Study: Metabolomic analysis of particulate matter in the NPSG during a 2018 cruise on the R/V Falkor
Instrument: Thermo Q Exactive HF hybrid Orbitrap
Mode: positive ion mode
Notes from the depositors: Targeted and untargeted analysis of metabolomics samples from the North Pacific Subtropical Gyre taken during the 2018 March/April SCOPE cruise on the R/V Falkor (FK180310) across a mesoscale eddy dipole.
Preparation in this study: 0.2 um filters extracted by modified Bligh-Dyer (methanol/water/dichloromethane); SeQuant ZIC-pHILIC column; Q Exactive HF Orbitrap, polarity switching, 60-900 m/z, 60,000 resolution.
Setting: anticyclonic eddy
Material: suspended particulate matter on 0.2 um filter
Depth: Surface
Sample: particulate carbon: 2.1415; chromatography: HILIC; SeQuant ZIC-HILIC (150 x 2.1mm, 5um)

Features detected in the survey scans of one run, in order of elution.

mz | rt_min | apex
259.154 | 10.32 | 3.6e4
88.051 | 10.32 | 3.6e4
176.092 | 10.32 | 3.4e4
271.191 | 10.32 | 3.3e4
292.176 | 10.33 | 1.5e5
238.052 | 10.33 | 6.6e4
140.082 | 10.33 | 4.7e4
285.133 | 10.33 | 4.2e4
199.181 | 10.33 | 4.0e4
180.062 | 10.35 | 1.8e5
201.112 | 10.35 | 1.2e5
165.128 | 10.35 | 5.1e4
214.144 | 10.35 | 4.6e4
335.189 | 10.35 | 4.3e4
159.117 | 10.35 | 4.3e4
374.218 | 10.36 | 4.8e4
227.212 | 10.36 | 4.2e4
299.185 | 10.36 | 4.0e4
348.071 | 10.40 | 1.6e5
188.128 | 10.40 | 1.4e5
88.113 | 10.40 | 8.1e4
416.052 | 10.40 | 7.9e4
350.181 | 10.40 | 6.0e4
231.123 | 10.40 | 6.0e4
311.185 | 10.40 | 5.5e4
127.112 | 10.40 | 5.2e4
337.205 | 10.40 | 4.9e4
210.097 | 10.40 | 4.8e4
304.212 | 10.40 | 3.7e4
408.259 | 10.40 | 3.5e4
101.060 | 10.41 | 2.2e5
364.233 | 10.41 | 9.7e4
147.117 | 10.41 | 6.0e4
332.170 | 10.41 | 5.0e4
207.138 | 10.41 | 5.0e4
228.160 | 10.41 | 4.9e4
264.181 | 10.41 | 4.6e4
390.212 | 10.41 | 4.3e4
157.170 | 10.41 | 4.1e4
221.117 | 10.41 | 4.1e4
